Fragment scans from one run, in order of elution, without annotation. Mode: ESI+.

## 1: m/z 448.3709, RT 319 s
Peak m/z: 128.079; 133.094; 144.086; 147.048; 174.083; 177.124; 196.098; 233.081; 430.360; 431.364
rel_int: 10; 15; 16; 8; 9; 22; 7; 9; 100; 27

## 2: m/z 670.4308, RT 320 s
Peak m/z: 133.097; 144.089; 166.103; 177.126; 188.119; 221.156; 667.426; 667.922; 668.426; 670.431
rel_int: 9; 7; 5; 8; 4; 3; 4; 4; 2; 100

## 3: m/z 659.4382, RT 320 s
Peak m/z: 102.078; 124.093; 133.097; 144.089; 155.111; 166.104; 177.127; 188.119; 221.157; 657.421
rel_int: 11; 14; 100; 54; 16; 37; 76; 21; 21; 11

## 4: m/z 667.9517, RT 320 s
Peak m/z: 102.077; 122.075; 133.097; 144.090; 166.103; 177.126; 188.118; 210.133; 221.156; 232.150
rel_int: 11; 12; 100; 62; 88; 74; 35; 15; 28; 16

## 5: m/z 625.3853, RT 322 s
Peak m/z: 301.164; 343.178; 344.186; 345.191; 468.268; 469.271; 470.277; 593.358; 594.361; 622.053
rel_int: 14; 18; 44; 11; 100; 27; 7; 54; 22; 13

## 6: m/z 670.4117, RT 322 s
Peak m/z: 102.073; 124.086; 133.092; 144.084; 146.100; 155.107; 175.103; 177.119; 188.111; 670.403
rel_int: 16; 17; 45; 6; 7; 16; 7; 27; 7; 100

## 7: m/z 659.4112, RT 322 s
Peak m/z: 124.086; 133.091; 144.082; 155.103; 166.097; 173.129; 177.120; 188.111; 210.126; 221.147
rel_int: 26; 99; 74; 27; 38; 26; 100; 28; 25; 31

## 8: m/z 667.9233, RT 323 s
Peak m/z: 102.073; 113.062; 124.085; 131.075; 133.092; 144.083; 146.101; 155.106; 177.119; 221.147
rel_int: 30; 9; 24; 10; 100; 17; 10; 31; 58; 13

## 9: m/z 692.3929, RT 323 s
Peak m/z: 133.087; 144.078; 166.090; 177.114; 188.102; 221.141; 689.390; 689.883; 690.393; 692.393
rel_int: 10; 7; 7; 5; 4; 2; 3; 3; 2; 100

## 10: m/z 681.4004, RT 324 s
Peak m/z: 102.069; 133.087; 144.077; 155.099; 166.090; 177.113; 188.104; 221.084; 221.139; 309.192
rel_int: 17; 100; 67; 14; 47; 78; 36; 17; 28; 14

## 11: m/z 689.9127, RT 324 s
Peak m/z: 102.069; 133.087; 134.090; 144.078; 155.100; 166.090; 177.114; 178.117; 188.105; 221.139
rel_int: 17; 100; 12; 63; 19; 34; 85; 20; 27; 38

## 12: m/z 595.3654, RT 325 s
Peak m/z: 126.094; 166.090; 180.106; 344.179; 345.189; 346.191; 470.277; 471.278; 472.280; 595.363
rel_int: 4; 8; 4; 9; 66; 20; 100; 44; 6; 65

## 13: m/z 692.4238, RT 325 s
Peak m/z: 102.070; 124.083; 133.089; 144.079; 146.096; 155.103; 166.093; 168.110; 177.116; 221.141
rel_int: 32; 22; 100; 13; 26; 36; 12; 12; 81; 13

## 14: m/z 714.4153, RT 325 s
Peak m/z: 133.089; 144.080; 166.093; 177.116; 188.106; 221.141; 711.408; 711.910; 712.413; 714.416
rel_int: 10; 9; 8; 8; 3; 3; 4; 4; 4; 100

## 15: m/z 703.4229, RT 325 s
Peak m/z: 102.071; 124.082; 133.089; 144.080; 155.101; 166.094; 177.115; 188.107; 210.118; 221.143
rel_int: 12; 13; 100; 51; 10; 38; 77; 20; 9; 20

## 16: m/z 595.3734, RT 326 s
Peak m/z: 126.096; 166.092; 180.109; 344.184; 345.194; 346.196; 470.283; 471.285; 472.287; 595.371
rel_int: 3; 7; 4; 5; 62; 16; 100; 29; 5; 46

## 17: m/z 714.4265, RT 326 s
Peak m/z: 133.091; 144.082; 166.095; 177.118; 188.109; 210.122; 221.144; 711.413; 711.919; 714.425
rel_int: 14; 9; 7; 11; 4; 4; 3; 4; 3; 100

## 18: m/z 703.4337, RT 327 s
Peak m/z: 117.096; 131.077; 133.091; 144.082; 155.103; 166.097; 177.118; 188.109; 221.143; 265.174
rel_int: 10; 20; 100; 67; 11; 30; 69; 23; 34; 11

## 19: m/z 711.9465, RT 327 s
Peak m/z: 102.072; 133.091; 144.082; 146.097; 155.103; 166.097; 177.117; 188.108; 199.131; 221.144
rel_int: 19; 100; 56; 17; 19; 30; 67; 17; 15; 22

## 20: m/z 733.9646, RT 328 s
Peak m/z: 131.076; 133.092; 144.083; 166.097; 177.120; 188.110; 210.124; 221.146; 232.138; 265.176
rel_int: 10; 100; 79; 52; 84; 42; 19; 31; 9; 9

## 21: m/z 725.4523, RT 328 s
Peak m/z: 124.086; 133.092; 144.082; 146.101; 155.103; 166.096; 177.120; 188.111; 210.126; 221.147
rel_int: 14; 100; 62; 10; 15; 36; 82; 17; 12; 36

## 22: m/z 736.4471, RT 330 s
Peak m/z: 102.073; 124.086; 133.091; 144.082; 146.100; 155.105; 166.097; 177.119; 221.148; 736.444
rel_int: 5; 11; 28; 8; 5; 6; 5; 20; 6; 100

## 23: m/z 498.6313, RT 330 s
Peak m/z: 102.073; 124.086; 133.092; 144.082; 146.099; 155.105; 166.096; 177.119; 221.147; 437.255
rel_int: 31; 25; 100; 41; 16; 14; 21; 66; 16; 14

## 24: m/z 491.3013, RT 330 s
Peak m/z: 102.072; 111.078; 124.086; 133.092; 134.093; 144.083; 146.099; 155.104; 168.113; 177.119
rel_int: 46; 8; 41; 100; 10; 10; 27; 14; 9; 55

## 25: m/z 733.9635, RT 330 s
Peak m/z: 102.073; 124.086; 133.091; 144.082; 146.099; 155.106; 166.095; 177.119; 188.109; 221.145
rel_int: 19; 28; 100; 23; 14; 18; 12; 71; 16; 16

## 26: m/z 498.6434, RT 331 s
Peak m/z: 102.072; 124.086; 133.091; 144.083; 146.100; 166.095; 177.119; 393.223; 437.254; 481.278
rel_int: 38; 24; 100; 30; 24; 16; 50; 15; 14; 14

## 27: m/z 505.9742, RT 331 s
Peak m/z: 102.072; 133.091; 144.082; 152.066; 155.104; 166.096; 174.079; 177.118; 188.111; 221.146
rel_int: 26; 100; 47; 16; 13; 31; 13; 55; 16; 15

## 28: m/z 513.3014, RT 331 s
Peak m/z: 102.073; 133.092; 138.037; 144.081; 166.096; 177.118; 221.145; 233.079; 511.296; 513.300
rel_int: 18; 72; 15; 51; 24; 52; 21; 19; 72; 100

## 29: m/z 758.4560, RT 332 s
Peak m/z: 102.070; 124.084; 133.091; 144.083; 166.095; 177.118; 188.110; 210.122; 221.148; 758.456
rel_int: 4; 6; 26; 8; 10; 17; 5; 4; 5; 100

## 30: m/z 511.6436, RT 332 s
Peak m/z: 102.072; 124.085; 133.091; 144.082; 146.098; 166.096; 177.119; 221.147; 393.223; 437.254
rel_int: 33; 33; 100; 44; 18; 27; 78; 19; 13; 11

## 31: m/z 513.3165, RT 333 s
Peak m/z: 102.072; 124.085; 133.091; 144.082; 146.099; 166.095; 177.118; 221.145; 349.196; 437.250
rel_int: 30; 28; 100; 39; 20; 13; 71; 20; 11; 13

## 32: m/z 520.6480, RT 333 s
Peak m/z: 102.072; 133.091; 144.082; 152.064; 166.096; 174.078; 177.118; 188.109; 196.093; 221.145
rel_int: 22; 100; 57; 19; 48; 19; 88; 15; 18; 20

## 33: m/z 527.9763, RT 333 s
Peak m/z: 133.091; 144.081; 166.096; 177.118; 188.109; 221.146; 277.106; 525.969; 526.306; 527.975
rel_int: 44; 38; 20; 34; 11; 13; 11; 49; 52; 100

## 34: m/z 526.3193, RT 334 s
Peak m/z: 102.072; 124.085; 133.091; 144.082; 166.095; 177.118; 188.109; 221.146; 233.079; 277.106
rel_int: 21; 27; 100; 63; 35; 67; 28; 22; 22; 18

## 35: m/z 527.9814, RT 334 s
Peak m/z: 102.072; 124.085; 133.091; 144.082; 155.103; 166.094; 177.118; 525.970; 526.304; 527.975
rel_int: 44; 27; 100; 49; 22; 28; 81; 33; 39; 74

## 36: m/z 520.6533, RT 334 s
Peak m/z: 102.072; 124.085; 133.091; 144.082; 146.099; 155.104; 166.096; 177.118; 188.108; 221.146
rel_int: 35; 22; 100; 10; 10; 15; 10; 38; 6; 9

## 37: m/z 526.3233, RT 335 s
Peak m/z: 102.072; 124.085; 133.090; 144.082; 146.099; 155.104; 166.095; 177.119; 221.145; 481.279
rel_int: 33; 27; 100; 37; 18; 12; 20; 64; 16; 15

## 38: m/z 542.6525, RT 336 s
Peak m/z: 133.091; 138.036; 144.082; 166.095; 177.118; 188.109; 221.145; 540.644; 540.979; 542.651
rel_int: 46; 6; 28; 19; 30; 9; 9; 33; 37; 100

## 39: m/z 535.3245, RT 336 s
Peak m/z: 102.072; 124.086; 133.091; 144.083; 146.099; 155.105; 166.096; 177.119; 188.109; 221.145
rel_int: 25; 26; 100; 38; 13; 11; 31; 68; 15; 15

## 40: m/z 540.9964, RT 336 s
Peak m/z: 102.072; 124.085; 133.091; 144.082; 146.099; 155.105; 166.095; 177.119; 188.109; 221.145
rel_int: 32; 34; 100; 66; 17; 16; 32; 98; 20; 22

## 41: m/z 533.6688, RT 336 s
Peak m/z: 102.072; 124.085; 133.091; 144.082; 146.099; 155.105; 166.095; 177.118; 188.108; 221.146
rel_int: 34; 29; 100; 24; 15; 15; 22; 63; 12; 11

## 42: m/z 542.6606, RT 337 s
Peak m/z: 102.071; 124.083; 133.089; 144.080; 146.097; 155.102; 166.092; 177.115; 221.141; 540.636
rel_int: 40; 32; 100; 28; 22; 17; 24; 79; 17; 18

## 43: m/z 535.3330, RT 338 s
Peak m/z: 102.071; 111.077; 124.083; 133.089; 144.079; 146.096; 155.101; 166.093; 177.115; 221.142
rel_int: 45; 5; 29; 100; 9; 14; 11; 5; 39; 6

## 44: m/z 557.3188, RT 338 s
Peak m/z: 133.089; 144.080; 166.092; 177.116; 188.106; 221.143; 233.074; 555.313; 555.648; 557.318
rel_int: 35; 29; 16; 26; 11; 9; 6; 27; 27; 100

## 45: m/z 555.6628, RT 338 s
Peak m/z: 102.070; 124.084; 133.089; 144.079; 166.094; 174.074; 177.115; 188.105; 221.143; 233.073
rel_int: 14; 16; 100; 61; 42; 14; 75; 22; 30; 12

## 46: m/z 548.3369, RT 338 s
Peak m/z: 102.070; 124.083; 133.089; 144.080; 146.096; 155.102; 166.093; 177.116; 188.106; 221.143
rel_int: 28; 30; 100; 35; 19; 12; 19; 55; 8; 16

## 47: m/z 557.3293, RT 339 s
Peak m/z: 102.070; 124.083; 133.088; 144.079; 146.096; 155.101; 166.093; 177.115; 221.142; 555.643
rel_int: 28; 25; 100; 30; 18; 13; 32; 68; 22; 13

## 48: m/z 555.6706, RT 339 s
Peak m/z: 102.070; 124.083; 133.088; 144.079; 146.096; 155.102; 166.092; 177.115; 221.141; 349.188
rel_int: 32; 34; 100; 45; 22; 17; 23; 68; 19; 12

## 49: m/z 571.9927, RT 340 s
Peak m/z: 133.088; 144.079; 166.093; 177.115; 188.106; 210.119; 221.141; 569.987; 570.321; 571.993
rel_int: 30; 18; 20; 21; 9; 5; 6; 25; 24; 100

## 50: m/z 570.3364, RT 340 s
Peak m/z: 133.089; 138.036; 144.080; 166.091; 177.115; 188.106; 210.117; 221.141; 232.133; 233.073
rel_int: 100; 16; 80; 64; 86; 30; 19; 27; 14; 12

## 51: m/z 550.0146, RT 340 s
Peak m/z: 102.071; 111.078; 124.085; 133.090; 134.093; 144.081; 146.098; 155.103; 166.096; 177.117
rel_int: 51; 8; 27; 100; 11; 15; 17; 16; 9; 50

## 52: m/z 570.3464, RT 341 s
Peak m/z: 102.071; 124.085; 133.090; 144.081; 146.099; 166.094; 177.117; 188.109; 210.121; 221.145
rel_int: 28; 20; 100; 47; 24; 26; 80; 16; 13; 27

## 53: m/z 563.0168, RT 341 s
Peak m/z: 102.072; 111.076; 124.085; 133.090; 144.081; 146.098; 155.104; 166.095; 177.117; 221.143
rel_int: 49; 7; 22; 100; 14; 21; 16; 9; 50; 11

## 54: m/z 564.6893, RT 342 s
Peak m/z: 102.071; 124.084; 133.090; 134.094; 144.081; 146.098; 155.103; 166.094; 168.111; 177.117
rel_int: 55; 38; 100; 8; 11; 18; 20; 12; 8; 57

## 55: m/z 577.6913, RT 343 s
Peak m/z: 102.071; 124.084; 133.090; 144.080; 146.098; 155.102; 166.094; 177.117; 188.109; 221.143
rel_int: 38; 27; 100; 23; 20; 18; 12; 47; 10; 10

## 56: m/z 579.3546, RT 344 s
Peak m/z: 102.070; 124.082; 133.087; 134.090; 144.079; 146.095; 155.101; 166.092; 177.114; 221.139
rel_int: 46; 35; 100; 7; 13; 13; 16; 8; 50; 8

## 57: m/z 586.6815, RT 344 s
Peak m/z: 102.069; 124.083; 133.088; 144.079; 146.096; 155.100; 166.091; 177.114; 221.141; 437.238
rel_int: 33; 42; 100; 35; 22; 19; 26; 70; 30; 13

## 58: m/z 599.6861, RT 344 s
Peak m/z: 102.069; 133.088; 144.078; 146.095; 166.091; 177.114; 188.105; 210.118; 221.140; 232.129
rel_int: 14; 100; 67; 12; 51; 74; 25; 21; 22; 11

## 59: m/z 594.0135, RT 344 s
Peak m/z: 102.069; 124.082; 133.088; 144.079; 166.091; 177.114; 188.105; 221.141; 299.177; 300.186
rel_int: 24; 18; 100; 48; 45; 73; 21; 23; 20; 35

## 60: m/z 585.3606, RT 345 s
Peak m/z: 102.069; 124.082; 133.088; 144.079; 146.095; 155.101; 166.091; 177.114; 188.106; 221.141
rel_int: 30; 22; 100; 35; 28; 21; 28; 55; 18; 16

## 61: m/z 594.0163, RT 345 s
Peak m/z: 102.067; 124.080; 133.085; 144.076; 146.092; 155.097; 166.087; 177.110; 299.171; 300.179
rel_int: 46; 29; 100; 14; 13; 16; 13; 40; 10; 25

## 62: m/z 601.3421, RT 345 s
Peak m/z: 102.067; 124.079; 133.085; 144.076; 146.092; 166.088; 177.110; 188.101; 221.135; 599.657
rel_int: 19; 23; 100; 38; 19; 29; 65; 13; 16; 11

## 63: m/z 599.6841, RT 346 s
Peak m/z: 102.067; 124.080; 133.086; 144.076; 146.092; 155.097; 166.087; 177.110; 188.102; 221.136
rel_int: 33; 31; 100; 37; 23; 12; 27; 77; 14; 21

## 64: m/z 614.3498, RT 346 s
Peak m/z: 102.067; 124.080; 133.085; 144.076; 166.088; 177.110; 188.100; 210.114; 221.136; 232.127
rel_int: 14; 20; 100; 87; 79; 87; 42; 27; 31; 12

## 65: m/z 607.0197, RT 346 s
Peak m/z: 102.067; 124.080; 133.085; 144.076; 146.092; 155.098; 166.088; 177.111; 188.100; 221.137
rel_int: 19; 25; 100; 55; 19; 17; 31; 70; 17; 15

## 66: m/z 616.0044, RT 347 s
Peak m/z: 102.067; 124.079; 133.084; 144.074; 166.085; 177.109; 221.133; 613.993; 614.325; 615.997
rel_int: 32; 28; 100; 39; 34; 79; 25; 23; 22; 86

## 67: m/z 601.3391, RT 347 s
Peak m/z: 102.066; 124.080; 133.083; 144.074; 146.090; 155.096; 166.085; 177.108; 188.098; 221.133
rel_int: 46; 32; 100; 37; 24; 17; 23; 90; 19; 21

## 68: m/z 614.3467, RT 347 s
Peak m/z: 102.066; 124.079; 133.084; 144.074; 146.092; 155.096; 166.086; 177.108; 188.099; 221.134
rel_int: 21; 25; 100; 47; 16; 12; 31; 67; 13; 18

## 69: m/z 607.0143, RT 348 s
Peak m/z: 102.066; 124.079; 133.084; 134.086; 144.074; 146.090; 155.096; 166.085; 177.109; 221.134
rel_int: 48; 35; 100; 9; 13; 18; 23; 17; 61; 9

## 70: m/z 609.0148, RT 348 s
Peak m/z: 102.065; 124.077; 131.067; 133.082; 144.073; 146.089; 155.093; 177.106; 180.096; 221.130
rel_int: 40; 32; 9; 100; 11; 20; 23; 47; 8; 13

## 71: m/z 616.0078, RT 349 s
Peak m/z: 102.065; 124.077; 133.082; 144.073; 146.090; 166.084; 177.106; 188.097; 221.131; 614.315
rel_int: 28; 39; 100; 47; 21; 32; 79; 16; 24; 18

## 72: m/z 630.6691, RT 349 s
Peak m/z: 102.065; 133.082; 144.072; 146.088; 166.086; 177.106; 188.096; 221.130; 628.993; 630.664
rel_int: 30; 100; 51; 23; 37; 75; 18; 28; 23; 86

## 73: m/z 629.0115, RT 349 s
Peak m/z: 102.065; 124.078; 133.082; 144.072; 146.089; 155.094; 166.083; 177.106; 188.097; 221.130
rel_int: 25; 33; 100; 59; 18; 15; 47; 94; 26; 25

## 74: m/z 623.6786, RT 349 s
Peak m/z: 102.065; 124.077; 133.082; 144.072; 146.088; 155.094; 166.084; 177.106; 539.988; 622.008
rel_int: 37; 38; 100; 15; 19; 13; 16; 55; 14; 66

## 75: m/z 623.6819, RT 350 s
Peak m/z: 102.064; 124.075; 133.081; 144.071; 146.087; 155.092; 177.104; 221.128; 539.983; 622.001
rel_int: 54; 30; 87; 20; 27; 28; 59; 13; 13; 100

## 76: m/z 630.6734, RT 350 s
Peak m/z: 102.064; 124.075; 133.081; 144.071; 146.088; 155.092; 166.082; 177.104; 221.128; 628.650
rel_int: 27; 33; 88; 69; 20; 25; 31; 100; 31; 17

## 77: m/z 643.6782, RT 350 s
Peak m/z: 102.064; 124.076; 133.081; 144.071; 146.088; 166.082; 177.104; 188.094; 221.129; 393.191
rel_int: 17; 30; 100; 54; 15; 39; 84; 30; 25; 16

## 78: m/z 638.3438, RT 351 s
Peak m/z: 102.064; 124.076; 133.080; 144.071; 146.087; 155.093; 166.083; 177.104; 188.094; 221.128
rel_int: 44; 32; 100; 29; 23; 28; 25; 78; 13; 13

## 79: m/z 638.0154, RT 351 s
Peak m/z: 102.063; 124.075; 133.079; 144.069; 146.087; 155.090; 166.081; 175.086; 177.103; 221.125
rel_int: 42; 26; 100; 18; 16; 18; 14; 9; 62; 11

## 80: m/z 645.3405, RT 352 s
Peak m/z: 102.063; 124.074; 133.078; 144.069; 146.085; 166.080; 168.098; 177.102; 188.091; 221.126
rel_int: 31; 43; 100; 64; 34; 54; 24; 60; 26; 27

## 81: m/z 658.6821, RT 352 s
Peak m/z: 102.063; 124.073; 133.079; 144.070; 146.085; 166.081; 177.102; 188.093; 210.104; 221.126
rel_int: 24; 29; 100; 57; 26; 51; 97; 29; 17; 30

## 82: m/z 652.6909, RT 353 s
Peak m/z: 102.063; 124.074; 131.063; 133.079; 144.069; 146.088; 155.091; 166.079; 168.098; 177.102
rel_int: 45; 28; 11; 100; 14; 22; 14; 16; 10; 63

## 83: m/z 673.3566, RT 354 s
Peak m/z: 102.063; 124.075; 133.080; 144.069; 146.089; 166.080; 177.102; 188.093; 210.104; 221.125
rel_int: 23; 32; 100; 57; 22; 61; 91; 25; 30; 36

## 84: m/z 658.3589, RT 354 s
Peak m/z: 102.064; 124.075; 133.079; 144.069; 146.086; 155.091; 166.082; 177.102; 188.093; 210.104
rel_int: 49; 42; 86; 52; 44; 16; 56; 100; 19; 20

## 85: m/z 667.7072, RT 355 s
Peak m/z: 102.064; 124.075; 133.081; 144.071; 146.088; 155.092; 166.083; 168.101; 177.104; 221.129
rel_int: 63; 21; 100; 18; 20; 27; 29; 12; 66; 20

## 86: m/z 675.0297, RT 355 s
Peak m/z: 102.063; 124.076; 133.080; 144.070; 146.088; 166.081; 175.089; 177.103; 188.095; 221.128
rel_int: 45; 36; 100; 50; 39; 60; 21; 76; 26; 26

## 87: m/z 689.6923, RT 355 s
Peak m/z: 102.064; 133.081; 144.070; 146.086; 155.093; 166.083; 177.104; 188.093; 221.127; 689.691
rel_int: 21; 100; 43; 17; 19; 49; 65; 37; 22; 96

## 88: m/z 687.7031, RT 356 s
Peak m/z: 102.064; 124.076; 133.080; 144.071; 146.089; 166.081; 177.105; 188.095; 210.107; 221.126
rel_int: 26; 30; 100; 57; 23; 38; 69; 35; 24; 19

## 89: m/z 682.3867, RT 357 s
Peak m/z: 102.066; 124.076; 133.081; 144.071; 146.088; 155.095; 166.083; 177.106; 188.098; 221.128
rel_int: 39; 38; 100; 28; 29; 41; 17; 75; 19; 15

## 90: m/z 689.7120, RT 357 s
Peak m/z: 102.066; 124.077; 133.082; 144.072; 155.094; 166.085; 177.106; 188.095; 210.107; 221.130
rel_int: 25; 30; 100; 46; 20; 65; 77; 21; 23; 35

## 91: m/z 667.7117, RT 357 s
Peak m/z: 102.065; 124.077; 133.083; 136.069; 144.070; 146.090; 166.085; 168.099; 177.106; 210.109
rel_int: 39; 35; 100; 14; 19; 41; 18; 15; 64; 19

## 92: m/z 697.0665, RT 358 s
Peak m/z: 102.066; 117.085; 124.078; 133.083; 144.073; 146.089; 155.096; 166.083; 177.107; 221.133
rel_int: 37; 16; 33; 100; 36; 26; 30; 15; 69; 17

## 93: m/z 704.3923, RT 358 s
Peak m/z: 102.067; 124.079; 133.082; 144.070; 155.094; 166.084; 177.107; 178.107; 243.111; 305.154
rel_int: 43; 27; 100; 30; 31; 64; 79; 21; 20; 20

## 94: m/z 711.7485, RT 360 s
Peak m/z: 102.065; 124.080; 133.085; 146.090; 155.097; 166.087; 177.110; 221.133; 309.189; 586.300
rel_int: 46; 32; 100; 26; 42; 36; 94; 31; 22; 30

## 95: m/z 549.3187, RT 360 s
Peak m/z: 102.067; 124.078; 133.084; 144.074; 166.085; 177.107; 299.169; 300.176; 301.179; 425.261
rel_int: 27; 20; 67; 34; 23; 56; 62; 100; 37; 20

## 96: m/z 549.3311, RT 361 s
Peak m/z: 133.085; 166.088; 177.111; 299.171; 300.179; 301.181; 424.251; 425.260; 426.263; 549.337
rel_int: 20; 9; 11; 58; 100; 24; 16; 24; 11; 35

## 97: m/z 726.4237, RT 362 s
Peak m/z: 102.067; 133.085; 144.072; 155.067; 155.096; 166.091; 177.108; 188.103; 221.135; 465.054
rel_int: 52; 100; 24; 18; 23; 23; 44; 22; 32; 20

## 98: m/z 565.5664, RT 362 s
Peak m/z: 102.067; 124.080; 133.085; 144.074; 146.091; 166.089; 177.109; 199.117; 221.132; 437.220
rel_int: 62; 27; 100; 41; 21; 22; 65; 16; 15; 16

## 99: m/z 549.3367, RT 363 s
Peak m/z: 133.083; 227.149; 299.171; 300.179; 301.183; 302.186; 424.254; 425.261; 426.265; 549.336
rel_int: 2; 2; 51; 100; 24; 3; 15; 21; 7; 31

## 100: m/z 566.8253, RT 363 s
Peak m/z: 102.067; 124.080; 133.085; 144.075; 146.092; 155.096; 166.087; 177.110; 178.114; 437.221
rel_int: 43; 45; 100; 24; 31; 17; 26; 71; 21; 19

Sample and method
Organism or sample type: Homo sapiens
MS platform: maXis
Study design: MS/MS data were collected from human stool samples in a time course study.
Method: maXis instrument, MS/MS
Material: stool
Dataset: Human Stool Study from Human Stool
MassIVE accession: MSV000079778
